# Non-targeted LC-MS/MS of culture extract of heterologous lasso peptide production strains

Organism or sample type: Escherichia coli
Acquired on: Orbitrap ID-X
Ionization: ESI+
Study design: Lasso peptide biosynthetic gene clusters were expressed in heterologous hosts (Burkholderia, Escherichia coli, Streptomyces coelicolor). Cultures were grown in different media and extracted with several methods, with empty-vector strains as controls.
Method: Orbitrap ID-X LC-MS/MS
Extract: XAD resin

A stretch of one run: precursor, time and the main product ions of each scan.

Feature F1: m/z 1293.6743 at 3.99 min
mz,intensity
659.339,42
560.272,2
512.287,1
489.234,45
415.235,9
392.183,5
387.240,6
316.166,2
314.172,3
273.160,2
268.166,5
245.113,100
217.134,20
171.113,1
143.118,1
120.081,2

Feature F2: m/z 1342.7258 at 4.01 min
mz,intensity
1114.566,3
903.448,3
684.394,39
683.331,7
682.326,7
681.323,3
659.341,28
489.236,26
455.287,26
427.293,6
415.232,5
356.218,29
329.183,5
268.165,4
245.158,3
245.113,61
243.134,45
230.114,100
217.134,16
215.139,12
213.087,8
185.166,2
171.076,4
153.899,2
120.081,3

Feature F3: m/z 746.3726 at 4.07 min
mz,intensity
632.348,6
560.279,4
503.270,6
490.247,28
489.244,15
454.111,4
393.194,5
361.200,4
355.201,5
316.172,5
258.148,5
246.121,38
245.118,100
244.133,9
240.137,5
230.117,4
227.106,4
226.122,5
218.140,10
217.138,23
187.111,10
183.151,5
171.079,5
169.099,4
159.115,9
141.104,8
129.104,8
127.088,4
120.083,10
116.072,5
115.088,6
110.073,9
86.098,14
86.061,7
84.082,7
84.045,5

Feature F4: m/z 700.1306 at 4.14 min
mz,intensity
324.069,7
323.074,3
322.071,72
304.060,4
258.099,1
257.100,8
256.093,54
249.037,1
247.039,15
239.090,3
238.083,3
229.028,1
199.072,1
193.028,5
185.038,1
183.066,1
182.068,9
181.061,100
156.089,3
155.082,27
153.066,3
131.045,7
130.050,1
122.060,2
113.047,2
113.035,2
109.076,2
85.040,3

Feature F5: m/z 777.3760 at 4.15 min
mz,intensity
777.380,100
733.406,2
664.295,21
649.378,2
634.284,2
575.319,74
567.242,3
549.235,4
533.404,2
521.234,5
504.206,2
462.305,3
462.234,55
461.258,2
452.212,3
365.180,10
349.150,9
348.154,5
347.170,6
319.176,6
263.118,2
250.153,2
244.166,4
244.133,2
235.069,2
230.113,2
229.155,3
226.072,3
203.103,2
189.087,2
183.149,2
171.077,2
155.082,2
147.112,2
129.102,4
86.096,3

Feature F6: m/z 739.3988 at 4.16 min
mz,intensity
553.346,2
511.298,6
496.323,7
468.327,3
440.260,23
422.249,2
397.253,7
383.237,1
379.244,1
369.257,1
354.245,1
338.214,3
310.219,3
300.198,12
284.166,2
282.187,3
266.155,2
255.176,1
244.134,100
244.103,5
244.090,3
244.073,1
227.107,4
212.107,7
211.148,5
197.132,4
195.152,1
187.111,6
183.152,6
169.136,13
167.084,1
159.116,8
147.079,12
130.052,3
115.088,1
86.098,6

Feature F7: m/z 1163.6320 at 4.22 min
mz,intensity
668.363,28
651.337,4
650.352,1
440.252,100
423.226,4
377.220,2
343.199,4
326.172,4
325.187,1
309.149,4
264.135,2
229.155,89
229.114,1
212.103,51
201.124,4
195.076,6
184.108,7
183.149,2
167.082,6

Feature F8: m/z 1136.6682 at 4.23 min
mz,intensity
1120.635,11
910.506,10
908.563,99
907.560,22
890.554,6
880.568,16
809.494,22
808.493,10
781.500,7
780.489,5
696.413,8
681.400,42
680.398,27
653.406,7
582.333,39
581.330,33
554.337,12
553.334,8
469.248,44
468.246,69
451.221,7
450.237,6
441.255,6
440.250,11
356.221,6
340.205,25
339.203,55
243.135,11
242.150,5
230.114,13
227.122,23
226.119,100
198.124,14
197.129,7
129.102,8
115.086,13

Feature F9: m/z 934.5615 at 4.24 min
mz,intensity
439.346,1
439.291,100
439.144,1
326.207,86
308.196,1
244.129,1
229.155,39
211.144,35
195.113,1
183.149,30
126.055,3
98.060,4

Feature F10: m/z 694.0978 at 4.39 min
mz,intensity
694.096,17
666.101,4
607.065,12
589.055,5
579.070,8
558.082,12
540.071,10
538.044,4
530.086,8
512.075,8
507.070,8
489.059,37
471.049,100
461.065,9
453.039,27
443.055,48
433.070,3
433.002,4
427.060,3
425.045,33
420.039,10
415.060,6
402.029,65
384.018,38
374.033,22
358.038,6
356.022,33
333.007,6
328.027,4
314.997,9
266.012,5
224.056,51
206.045,17
196.061,4
178.050,6
137.023,25

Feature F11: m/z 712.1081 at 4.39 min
mz,intensity
694.109,12
607.077,6
589.067,3
576.103,4
558.092,16
540.080,5
530.096,8
512.086,10
507.080,4
489.069,45
473.061,2
471.058,100
470.978,4
470.942,3
461.074,4
453.048,22
445.078,3
443.063,15
427.067,4
425.052,15
420.047,4
402.036,48
384.025,38
374.041,6
358.044,8
356.029,26
330.049,2
328.033,5
315.002,6
266.017,3
224.059,74
224.033,4
224.021,2
206.048,4
178.053,5
137.025,7

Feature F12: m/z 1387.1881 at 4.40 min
mz,intensity
694.095,100
693.086,2
677.070,2
666.101,8
625.075,3
607.065,12
589.054,4
579.070,8
561.058,2
558.081,8
540.070,6
538.045,2
530.085,5
512.075,4
507.069,5
494.065,2
492.038,2
489.059,25
471.049,43
461.065,5
453.039,11
443.054,19
433.001,2
425.044,16
420.039,2
415.060,3
402.029,17
384.018,18
374.033,5
358.038,2
356.022,13
332.022,2
314.996,4
224.055,12
206.045,5
137.023,7
